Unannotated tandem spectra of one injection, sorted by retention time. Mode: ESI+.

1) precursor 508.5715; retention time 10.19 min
133.084 [58]
175.108 [54]
240.913 [68]
243.117 [55]
253.277 [62]
256.312 [66]
270.320 [100]
272.930 [62]
306.893 [65]
364.265 [70]
413.254 [86]
419.226 [61]
438.836 [53]
439.824 [53]
466.315 [61]
485.783 [57]
504.423 [54]
506.762 [55]

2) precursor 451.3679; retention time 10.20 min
135.052 [56]
216.916 [43]
230.233 [41]
235.129 [55]
242.280 [44]
253.945 [41]
257.270 [40]
300.919 [45]
313.823 [61]
341.234 [52]
370.061 [45]
380.674 [41]
398.255 [46]
412.975 [52]
413.270 [100]
414.270 [59]
436.413 [46]

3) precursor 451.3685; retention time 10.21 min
144.138 [66]
181.123 [51]
184.884 [100]
228.235 [63]
233.180 [60]
264.919 [52]
270.975 [49]
313.172 [51]
315.210 [50]
371.198 [63]
381.295 [51]
381.331 [49]
383.116 [49]
384.208 [65]
413.269 [94]
416.179 [50]
433.197 [59]
434.366 [52]

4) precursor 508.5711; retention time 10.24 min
158.962 [44]
226.949 [72]
256.265 [42]
256.301 [44]
270.317 [39]
271.322 [41]
298.140 [53]
306.896 [49]
325.072 [38]
336.808 [53]
363.798 [64]
372.173 [40]
373.245 [39]
381.094 [41]
437.149 [54]
439.147 [100]
442.160 [77]
506.576 [41]

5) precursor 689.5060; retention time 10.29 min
158.964 [9]
169.063 [15]
200.948 [18]
226.947 [10]
226.971 [11]
249.152 [11]
269.085 [8]
352.908 [9]
357.160 [10]
386.986 [8]
401.957 [9]
466.543 [11]
467.541 [8]
502.900 [11]
558.924 [10]
685.447 [8]
687.376 [8]
689.515 [100]

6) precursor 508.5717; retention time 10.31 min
153.049 [37]
174.934 [38]
188.096 [42]
216.179 [38]
227.953 [45]
284.290 [39]
294.940 [48]
306.898 [100]
346.785 [41]
371.163 [87]
373.164 [44]
426.140 [45]
438.273 [38]
442.872 [41]
487.802 [38]
491.559 [40]
505.333 [41]
506.562 [99]

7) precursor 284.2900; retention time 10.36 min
110.086 [89]
123.120 [70]
125.164 [74]
128.118 [81]
183.113 [72]
184.200 [83]
188.995 [98]
208.883 [75]
237.120 [94]
239.152 [100]
243.882 [83]
245.054 [81]
245.874 [74]
261.893 [100]
266.283 [87]
267.286 [74]
267.312 [94]
269.268 [77]

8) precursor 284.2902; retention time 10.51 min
108.000 [64]
138.932 [64]
145.124 [67]
152.167 [75]
163.149 [67]
175.820 [64]
204.110 [87]
218.920 [67]
227.103 [69]
228.226 [74]
241.865 [66]
243.885 [85]
253.153 [82]
257.318 [67]
266.287 [100]
268.292 [64]
279.905 [66]
282.279 [88]

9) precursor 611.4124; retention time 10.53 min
158.973 [50]
200.953 [42]
226.954 [67]
270.988 [50]
336.927 [75]
389.849 [43]
409.146 [45]
430.530 [45]
430.916 [50]
442.862 [55]
499.345 [51]
524.662 [44]
546.169 [42]
557.894 [42]
600.422 [68]
601.427 [44]
609.351 [100]
609.449 [81]

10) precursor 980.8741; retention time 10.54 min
158.972 [8]
174.937 [7]
226.952 [21]
226.980 [7]
241.046 [6]
242.934 [7]
308.901 [6]
362.927 [8]
414.100 [7]
430.911 [10]
494.566 [100]
495.565 [29]
496.572 [15]
509.351 [7]
899.261 [6]
911.614 [7]
941.261 [7]
977.887 [13]

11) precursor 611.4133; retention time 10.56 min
173.161 [3]
185.134 [3]
215.158 [3]
226.950 [3]
232.136 [2]
254.882 [2]
330.737 [2]
360.258 [2]
430.907 [3]
473.918 [2]
474.943 [3]
589.733 [2]
601.003 [3]
607.657 [2]
608.794 [3]
609.093 [2]
609.443 [4]
611.422 [100]

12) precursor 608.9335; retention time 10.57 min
175.042 [38]
226.956 [100]
272.204 [44]
282.283 [36]
308.882 [34]
473.116 [37]
482.779 [40]
507.305 [35]
520.618 [35]
545.220 [35]
576.882 [40]
581.225 [35]
601.427 [44]
603.767 [39]
605.424 [44]
606.655 [37]
607.381 [43]
608.941 [39]

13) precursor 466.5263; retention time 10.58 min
122.919 [3]
146.121 [3]
191.066 [4]
214.255 [3]
216.020 [3]
226.955 [12]
235.123 [4]
351.198 [3]
352.803 [5]
397.140 [3]
401.103 [3]
401.809 [4]
460.165 [3]
463.279 [7]
464.281 [3]
464.395 [3]
464.474 [3]
466.533 [100]

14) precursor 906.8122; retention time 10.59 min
160.983 [9]
216.902 [9]
226.949 [100]
242.934 [9]
270.133 [11]
336.925 [9]
362.924 [26]
365.972 [9]
430.918 [14]
473.926 [9]
482.535 [9]
494.562 [13]
566.892 [21]
634.877 [13]
635.889 [11]
702.857 [28]
770.873 [10]
775.051 [9]

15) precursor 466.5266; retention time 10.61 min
158.962 [7]
205.960 [6]
218.917 [6]
243.291 [7]
265.967 [6]
284.337 [6]
284.820 [6]
301.175 [7]
331.212 [7]
333.174 [6]
352.811 [6]
379.139 [7]
385.176 [6]
402.240 [6]
427.283 [6]
463.286 [11]
463.772 [6]
466.533 [100]

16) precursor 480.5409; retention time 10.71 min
216.920 [42]
228.263 [37]
242.284 [61]
301.175 [35]
340.185 [35]
345.890 [38]
380.252 [29]
416.221 [28]
417.728 [28]
421.957 [37]
438.270 [31]
441.294 [100]
441.345 [30]
442.298 [32]
463.386 [29]
463.463 [32]
478.165 [36]
478.226 [28]

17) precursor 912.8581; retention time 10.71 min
132.984 [5]
158.962 [5]
216.927 [7]
226.953 [11]
298.966 [5]
423.397 [5]
438.487 [5]
457.378 [5]
493.551 [6]
494.565 [100]
495.564 [43]
496.572 [15]
522.596 [7]
523.607 [6]
639.290 [5]
909.643 [8]
910.628 [8]
910.690 [8]

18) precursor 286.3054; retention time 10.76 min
140.103 [5]
152.899 [7]
171.006 [6]
196.976 [5]
211.144 [6]
216.920 [6]
243.878 [6]
283.750 [6]
284.213 [6]
284.294 [58]
286.309 [100]

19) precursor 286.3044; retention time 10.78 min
113.991 [3]
130.967 [5]
138.937 [4]
191.774 [6]
212.241 [4]
216.132 [5]
216.987 [3]
220.936 [4]
221.229 [4]
237.893 [4]
241.132 [4]
243.892 [5]
247.121 [4]
267.166 [5]
268.303 [4]
269.299 [5]
275.303 [3]
284.295 [100]

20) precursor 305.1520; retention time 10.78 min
93.105 [39]
113.056 [43]
158.964 [48]
172.082 [36]
212.250 [41]
216.896 [38]
221.119 [55]
232.182 [49]
278.213 [62]
302.299 [40]
302.946 [39]
303.110 [56]
303.141 [100]

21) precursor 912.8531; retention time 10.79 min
158.964 [6]
226.952 [24]
288.919 [6]
295.148 [6]
299.145 [6]
362.917 [7]
417.293 [6]
440.969 [6]
481.560 [6]
494.564 [100]
495.567 [18]
522.600 [7]
673.688 [6]
774.709 [6]
901.609 [6]
909.642 [7]
910.642 [7]
910.870 [7]

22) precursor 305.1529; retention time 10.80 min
135.001 [48]
158.959 [51]
162.910 [47]
192.902 [47]
201.114 [48]
212.232 [56]
235.134 [100]
238.903 [51]
238.925 [52]
239.921 [46]
247.124 [48]
260.880 [39]
266.993 [46]
302.994 [71]
303.148 [84]
303.179 [57]

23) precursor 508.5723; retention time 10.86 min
133.085 [37]
177.107 [35]
184.887 [34]
226.951 [100]
242.286 [45]
257.302 [36]
268.299 [43]
271.316 [37]
306.886 [40]
356.713 [39]
362.911 [40]
370.207 [38]
373.161 [35]
382.218 [39]
441.297 [59]
486.178 [43]
505.559 [38]
506.558 [78]

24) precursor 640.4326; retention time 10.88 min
158.965 [51]
177.126 [30]
226.951 [100]
283.267 [38]
301.210 [31]
330.231 [52]
336.924 [35]
362.921 [42]
371.171 [47]
422.893 [31]
499.110 [29]
526.063 [31]
570.336 [29]
596.825 [31]
629.958 [42]
637.965 [55]
638.457 [30]
638.918 [34]

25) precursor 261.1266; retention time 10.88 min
100.979 [8]
105.069 [8]
114.062 [5]
180.984 [6]
221.116 [6]
245.880 [7]
259.026 [6]
259.112 [7]
259.280 [12]
261.130 [100]

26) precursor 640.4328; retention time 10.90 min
158.963 [76]
175.132 [47]
217.119 [52]
226.951 [100]
301.178 [72]
325.231 [51]
330.738 [51]
446.881 [63]
447.916 [54]
472.903 [66]
475.848 [49]
531.059 [50]
611.420 [72]
637.654 [54]
637.969 [63]
638.391 [50]
638.472 [86]
638.679 [58]

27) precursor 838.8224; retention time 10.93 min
158.965 [19]
216.925 [9]
226.950 [100]
227.962 [14]
244.920 [10]
362.365 [10]
362.931 [19]
386.153 [9]
430.915 [39]
432.906 [10]
498.903 [16]
503.034 [9]
566.887 [43]
634.872 [45]
702.684 [9]
702.863 [39]
703.862 [9]
770.864 [15]

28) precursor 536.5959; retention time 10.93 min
200.953 [41]
208.909 [45]
226.954 [94]
252.075 [46]
252.881 [50]
265.962 [56]
270.313 [39]
284.298 [100]
285.289 [58]
316.799 [42]
318.793 [78]
390.836 [50]
441.297 [41]
453.787 [43]
533.359 [50]
534.321 [64]
534.603 [46]
534.830 [42]

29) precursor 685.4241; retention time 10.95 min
129.988 [8]
135.052 [6]
184.887 [7]
206.929 [7]
226.948 [12]
242.925 [8]
327.204 [7]
362.923 [8]
371.165 [9]
430.914 [9]
481.875 [7]
517.373 [8]
540.339 [6]
550.759 [7]
658.409 [8]
683.303 [7]
683.432 [33]
685.433 [100]

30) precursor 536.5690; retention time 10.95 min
154.176 [8]
270.319 [11]
284.292 [23]
294.936 [9]
318.789 [9]
336.922 [8]
417.240 [11]
441.308 [10]
453.785 [10]
471.781 [8]
519.203 [10]
520.594 [10]
521.594 [8]
534.274 [9]
534.551 [18]
534.582 [9]
534.837 [14]
536.575 [100]

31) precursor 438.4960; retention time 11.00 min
158.965 [23]
201.105 [24]
215.258 [39]
224.005 [31]
238.910 [24]
253.880 [23]
301.177 [41]
308.796 [29]
322.860 [25]
361.306 [22]
371.165 [100]
371.828 [30]
391.868 [26]
399.317 [24]
401.244 [24]
433.239 [31]
435.350 [22]
436.235 [24]

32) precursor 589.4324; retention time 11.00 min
93.041 [41]
158.965 [52]
175.135 [35]
184.890 [100]
185.887 [36]
226.950 [53]
249.146 [38]
252.877 [91]
320.863 [37]
361.236 [68]
363.237 [38]
457.149 [39]
522.409 [39]
555.337 [41]
574.883 [36]
587.413 [50]
587.497 [36]
587.543 [62]

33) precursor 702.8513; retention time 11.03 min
158.963 [37]
226.952 [75]
230.925 [8]
270.982 [13]
294.942 [19]
341.169 [11]
362.929 [30]
430.913 [100]
431.919 [13]
471.958 [8]
498.608 [8]
498.901 [53]
566.888 [47]
634.865 [8]
656.124 [8]
698.981 [10]
699.360 [8]
699.480 [12]

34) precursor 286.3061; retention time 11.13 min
170.822 [8]
242.841 [8]
243.884 [8]
247.189 [8]
249.105 [7]
265.140 [10]
268.289 [9]
268.322 [10]
284.294 [21]
286.309 [100]

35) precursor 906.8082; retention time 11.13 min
226.951 [100]
294.942 [24]
341.216 [11]
362.927 [31]
400.160 [10]
410.411 [14]
430.912 [13]
494.570 [15]
529.267 [10]
547.361 [10]
625.254 [16]
634.876 [22]
770.854 [25]
838.849 [10]
902.626 [11]
903.551 [19]
904.559 [29]
906.800 [12]

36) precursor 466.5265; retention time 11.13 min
122.098 [39]
135.001 [32]
226.945 [34]
227.992 [33]
240.265 [34]
265.960 [34]
270.896 [36]
282.316 [49]
285.086 [31]
309.338 [34]
338.326 [36]
397.116 [34]
426.263 [48]
450.425 [32]
460.166 [32]
462.110 [34]
464.514 [100]
464.564 [39]

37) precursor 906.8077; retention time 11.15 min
226.953 [100]
306.175 [10]
362.931 [30]
430.913 [34]
494.568 [11]
498.902 [15]
522.589 [10]
538.259 [11]
539.257 [14]
550.638 [10]
581.286 [10]
634.876 [25]
702.861 [20]
736.061 [14]
770.857 [27]
771.849 [15]
903.554 [37]
904.564 [15]

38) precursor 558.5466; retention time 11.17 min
138.108 [26]
158.964 [27]
200.956 [26]
226.951 [100]
254.279 [25]
302.949 [29]
354.898 [38]
393.244 [30]
420.890 [43]
425.123 [28]
430.927 [30]
499.977 [25]
526.314 [32]
529.959 [24]
555.364 [26]
555.455 [24]
555.854 [32]
556.631 [25]

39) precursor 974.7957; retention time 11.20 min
90.982 [14]
158.968 [10]
226.952 [100]
294.941 [18]
298.969 [9]
362.252 [9]
362.927 [14]
367.921 [9]
430.912 [14]
438.493 [10]
494.565 [26]
498.914 [14]
536.622 [10]
566.886 [16]
665.470 [9]
702.870 [14]
770.852 [14]
933.343 [10]

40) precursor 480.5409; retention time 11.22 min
61.081 [81]
157.888 [88]
158.965 [82]
176.957 [65]
185.884 [68]
228.269 [75]
241.216 [65]
252.878 [63]
256.263 [77]
356.398 [70]
383.339 [100]
400.745 [91]
411.117 [88]
429.309 [79]
442.300 [84]
477.381 [91]
478.329 [65]
478.539 [74]

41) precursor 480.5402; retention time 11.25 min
131.083 [4]
189.014 [3]
226.952 [5]
242.293 [4]
252.872 [4]
254.287 [4]
256.256 [4]
256.298 [4]
280.304 [4]
282.317 [4]
301.220 [3]
381.934 [4]
410.839 [6]
411.101 [4]
430.919 [5]
449.260 [4]
477.268 [4]
480.547 [100]

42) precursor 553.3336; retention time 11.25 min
142.060 [4]
184.895 [4]
216.925 [4]
226.961 [4]
254.283 [8]
258.958 [4]
313.905 [4]
340.344 [4]
421.920 [4]
432.225 [4]
441.216 [10]
482.537 [4]
497.279 [100]
498.278 [25]
515.270 [6]
550.627 [9]
551.351 [8]
551.623 [11]

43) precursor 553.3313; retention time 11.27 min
158.980 [4]
216.927 [7]
226.951 [5]
270.994 [4]
283.291 [4]
284.716 [3]
420.881 [5]
441.216 [12]
442.220 [6]
497.278 [100]
498.281 [36]
499.289 [5]
518.631 [4]
543.869 [4]
550.632 [8]
550.727 [4]
551.359 [4]
551.628 [15]

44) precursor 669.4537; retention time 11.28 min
140.101 [4]
158.963 [6]
216.919 [3]
226.951 [12]
243.177 [4]
362.926 [5]
387.276 [4]
430.905 [5]
431.917 [9]
498.914 [8]
499.928 [3]
640.482 [4]
660.688 [3]
666.948 [3]
667.468 [6]
667.716 [5]
667.791 [3]
669.463 [100]

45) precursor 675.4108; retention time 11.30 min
130.990 [24]
146.121 [58]
158.963 [72]
184.889 [29]
200.952 [25]
226.950 [100]
265.960 [45]
265.993 [24]
283.311 [25]
404.917 [26]
430.916 [26]
494.568 [24]
540.895 [24]
544.937 [25]
605.945 [25]
640.608 [25]
672.639 [24]
673.436 [24]

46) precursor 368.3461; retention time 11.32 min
130.083 [4]
135.055 [4]
184.889 [7]
219.088 [4]
239.966 [5]
268.266 [4]
282.316 [100]
283.319 [16]
301.173 [6]
301.208 [5]
302.189 [4]
308.331 [19]
309.334 [5]
326.344 [56]
327.344 [19]
328.346 [6]
366.212 [4]
366.292 [4]

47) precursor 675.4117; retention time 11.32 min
137.109 [61]
184.892 [55]
226.950 [100]
265.967 [44]
269.996 [61]
303.181 [41]
336.936 [43]
337.956 [43]
349.277 [52]
362.911 [48]
404.927 [53]
469.926 [44]
472.899 [47]
500.881 [43]
608.166 [51]
671.396 [47]
671.451 [46]
671.710 [57]

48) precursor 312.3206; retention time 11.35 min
106.950 [72]
128.071 [57]
135.055 [62]
143.034 [54]
158.964 [68]
174.937 [69]
191.121 [62]
213.106 [63]
242.931 [65]
243.862 [65]
245.126 [62]
291.957 [63]
309.128 [55]
310.133 [100]
310.277 [57]

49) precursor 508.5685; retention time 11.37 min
226.956 [49]
256.264 [66]
284.295 [63]
285.301 [38]
288.932 [33]
306.900 [37]
307.113 [33]
352.034 [39]
368.379 [38]
371.159 [60]
394.978 [38]
429.173 [32]
430.918 [34]
439.144 [32]
441.310 [38]
505.304 [32]
506.328 [34]
506.566 [100]

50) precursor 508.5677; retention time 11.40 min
116.107 [28]
242.289 [29]
256.260 [99]
256.308 [31]
257.269 [30]
270.312 [61]
284.292 [100]
293.115 [34]
340.354 [30]
439.156 [30]
453.789 [32]
461.157 [29]
469.329 [35]
470.800 [28]
475.024 [30]
484.407 [28]
506.524 [48]
506.556 [55]

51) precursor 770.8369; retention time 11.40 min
90.978 [8]
146.106 [8]
158.962 [33]
226.951 [100]
281.001 [8]
296.860 [8]
306.698 [8]
362.926 [32]
430.913 [40]
465.225 [8]
494.570 [9]
498.900 [38]
537.351 [8]
566.887 [43]
634.878 [16]
702.869 [11]
703.879 [10]
770.836 [8]

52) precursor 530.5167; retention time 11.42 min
90.980 [14]
146.983 [13]
158.961 [25]
159.965 [13]
161.011 [12]
226.951 [100]
259.920 [16]
313.327 [14]
362.927 [30]
380.217 [17]
394.370 [13]
406.226 [15]
407.795 [13]
430.915 [24]
491.180 [13]
528.301 [14]
528.484 [17]
528.558 [34]

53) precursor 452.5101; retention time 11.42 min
136.114 [100]
186.995 [67]
226.950 [74]
242.283 [96]
261.028 [69]
286.310 [65]
320.857 [83]
343.998 [87]
345.243 [89]
348.790 [80]
370.197 [100]
370.866 [70]
414.408 [72]
437.941 [85]
450.519 [78]

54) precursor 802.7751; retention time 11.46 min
158.963 [32]
200.955 [10]
218.920 [13]
226.950 [100]
227.954 [13]
250.092 [9]
277.968 [10]
294.940 [27]
362.925 [23]
379.918 [9]
430.913 [25]
460.960 [12]
495.569 [10]
498.900 [49]
566.892 [19]
600.765 [9]
634.878 [25]
799.637 [11]

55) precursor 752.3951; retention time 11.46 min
133.103 [8]
180.110 [7]
188.042 [7]
226.952 [17]
363.928 [7]
431.915 [9]
494.545 [7]
508.580 [7]
573.757 [7]
590.392 [7]
685.426 [9]
693.345 [13]
709.382 [100]
710.386 [37]
711.379 [40]
712.379 [24]
747.843 [8]
749.484 [13]

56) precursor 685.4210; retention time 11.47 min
177.138 [9]
226.952 [16]
263.129 [7]
294.930 [7]
298.918 [6]
352.887 [6]
354.901 [6]
363.837 [8]
469.916 [7]
535.039 [8]
542.749 [7]
569.372 [7]
570.982 [6]
675.519 [7]
682.633 [7]
683.435 [15]
683.605 [8]
685.431 [100]

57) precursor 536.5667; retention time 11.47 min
183.068 [28]
184.890 [30]
212.175 [28]
268.298 [30]
282.321 [38]
283.319 [28]
284.292 [100]
285.298 [27]
298.347 [27]
404.908 [28]
441.300 [40]
469.334 [31]
492.539 [32]
504.800 [28]
520.688 [35]
533.839 [34]
534.479 [29]
534.563 [43]

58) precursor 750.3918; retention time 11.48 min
226.950 [31]
227.957 [12]
268.945 [11]
362.928 [12]
430.914 [16]
494.565 [17]
497.565 [11]
521.236 [19]
615.897 [11]
693.349 [12]
709.382 [100]
709.544 [11]
710.382 [58]
711.379 [88]
712.378 [46]
746.843 [38]
747.848 [56]
748.844 [11]

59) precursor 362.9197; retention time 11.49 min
90.977 [9]
153.064 [5]
158.964 [49]
188.974 [4]
199.990 [4]
226.952 [100]
227.954 [5]
277.100 [4]
295.190 [4]
301.172 [4]
323.154 [4]
324.974 [4]
360.324 [9]
360.356 [7]
361.139 [5]
361.199 [4]
361.235 [5]
361.318 [4]

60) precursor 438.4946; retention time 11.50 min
122.111 [57]
184.985 [41]
216.917 [44]
301.174 [44]
304.949 [40]
306.940 [55]
320.868 [46]
340.171 [53]
371.163 [100]
376.240 [44]
436.365 [39]

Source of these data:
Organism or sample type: Cyanobacteria
Mass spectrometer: maXis
Study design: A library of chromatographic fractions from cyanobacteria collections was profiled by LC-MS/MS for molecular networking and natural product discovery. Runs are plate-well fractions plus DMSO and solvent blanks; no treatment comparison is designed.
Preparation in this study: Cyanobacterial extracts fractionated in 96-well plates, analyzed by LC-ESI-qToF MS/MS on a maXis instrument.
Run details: method: LC-ESI-qToF MS/MS, maXis
Data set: Cyanobacteria
MassIVE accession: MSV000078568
